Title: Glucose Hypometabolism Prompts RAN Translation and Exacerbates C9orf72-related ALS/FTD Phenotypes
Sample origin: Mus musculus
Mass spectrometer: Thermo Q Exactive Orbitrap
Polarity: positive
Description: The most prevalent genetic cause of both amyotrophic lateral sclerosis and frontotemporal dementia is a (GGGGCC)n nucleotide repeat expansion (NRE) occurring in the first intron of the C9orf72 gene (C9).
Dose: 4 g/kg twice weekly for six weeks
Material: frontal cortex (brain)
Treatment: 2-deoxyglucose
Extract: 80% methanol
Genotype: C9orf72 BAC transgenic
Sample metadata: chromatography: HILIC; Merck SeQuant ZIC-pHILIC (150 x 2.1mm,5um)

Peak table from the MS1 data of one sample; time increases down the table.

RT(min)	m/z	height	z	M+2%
5.29	232.169	5.6e4	-	-
5.29	145.133	3.6e4	-	-
5.31	136.067	1.8e5	-	-
5.31	129.102	7.7e4	-	-
5.33	258.108	1.5e5	-	-
5.33	112.050	1.3e5	-	-
5.33	104.992	7.6e4	-	-
5.33	461.179	6.8e4	-	-
5.33	124.075	5.5e4	-	-
5.33	257.112	5.2e4	-	-
5.33	388.052	5.1e4	-	-
5.33	582.036	4.4e4	-	-
5.33	200.164	2.5e4	-	-
5.33	250.179	2.5e4	-	-
5.33	683.135	2.4e4	-	-
5.35	172.115	9.5e4	-	-
5.35	390.087	7.3e4	-	-
5.35	230.139	7.1e4	-	-
5.35	194.084	6.5e4	-	-
5.35	125.107	5.7e4	-	-
5.35	146.018	5.5e4	-	-
5.35	132.076	4.8e4	-	-
5.35	841.519	4.3e4	-	-
5.37	136.111	1.9e5	-	-
5.37	187.122	7.0e4	-	-
5.37	753.970	5.2e4	-	-
5.37	363.176	5.2e4	-	-
5.37	537.674	4.4e4	-	-
5.37	224.185	4.4e4	-	-
5.37	820.009	4.4e4	-	-
5.37	186.148	3.9e4	-	-
5.39	347.148	2.5e5	1	-
5.39	266.195	1.1e5	-	-
5.39	316.160	6.9e4	-	-
5.39	797.996	5.3e4	-	-
5.39	158.043	4.0e4	-	-
5.41	113.071	4.5e5	-	-
5.41	128.953	3.0e5	-	-
5.41	494.017	4.6e4	-	-
5.41	373.078	3.8e4	-	-
5.41	147.076	3.3e4	-	-
5.43	276.179	1.6e5	1	-
5.43	400.242	4.6e4	-	-
5.43	687.429	4.4e4	2	-
5.43	290.267	3.3e4	-	-
5.43	230.211	3.2e4	-	-
5.43	145.097	3.2e4	-	-
5.43	140.070	3.1e4	-	-
5.43	181.097	2.8e4	-	-
5.45	144.927	6.9e4	-	-
5.45	137.070	6.2e4	-	-
5.45	126.066	5.6e4	-	-
5.45	371.079	4.7e4	-	-
5.45	552.350	4.2e4	-	-
5.47	74.096	3.4e5	-	-
5.47	249.120	3.2e5	1	-
5.47	381.161	2.3e5	1	-
5.47	371.166	5.5e4	-	-
5.47	213.159	3.6e4	-	-
5.47	225.167	3.0e4	-	-
5.47	169.133	2.8e4	-	-
5.47	143.117	2.6e4	-	-
5.49	136.067	2.4e5	-	-
5.49	196.096	1.8e5	1	-
5.49	136.021	8.1e4	-	-
5.49	199.122	7.9e4	-	-
5.49	274.164	5.6e4	-	-
5.49	270.154	4.9e4	-	-
5.49	228.231	4.6e4	-	-
5.49	596.376	3.2e4	-	-
5.49	316.186	3.1e4	-	-
5.49	316.079	2.9e4	-	-
5.49	112.039	2.9e4	-	-
5.49	152.047	2.3e4	-	-
5.51	114.061	2.7e5	-	-
5.51	164.081	4.2e4	-	-
5.51	193.143	4.2e4	-	-
5.51	552.684	4.1e4	-	-
5.51	581.701	4.0e4	-	-
5.51	262.981	4.0e4	-	-
5.51	253.128	3.4e4	-	-
5.51	190.107	2.3e4	-	-
5.53	114.060	1.3e5	-	-
5.53	114.058	7.6e4	-	-
5.53	186.091	7.5e4	-	-
5.53	567.360	3.8e4	-	-
5.53	171.099	3.6e4	-	-
5.53	179.125	2.9e4	-	-
5.53	154.086	2.8e4	-	-
5.53	134.096	2.5e4	-	-
5.53	118.065	2.3e4	-	-
5.53	354.283	2.3e4	-	-
5.56	115.086	9.3e4	-	-
5.56	271.172	5.1e4	-	-
5.56	731.456	5.0e4	-	-
5.56	114.053	4.9e4	-	-
5.56	863.531	3.6e4	-	-
5.56	76.039	3.4e4	-	-
5.56	208.127	2.7e4	-	-
5.58	210.133	5.0e4	-	-
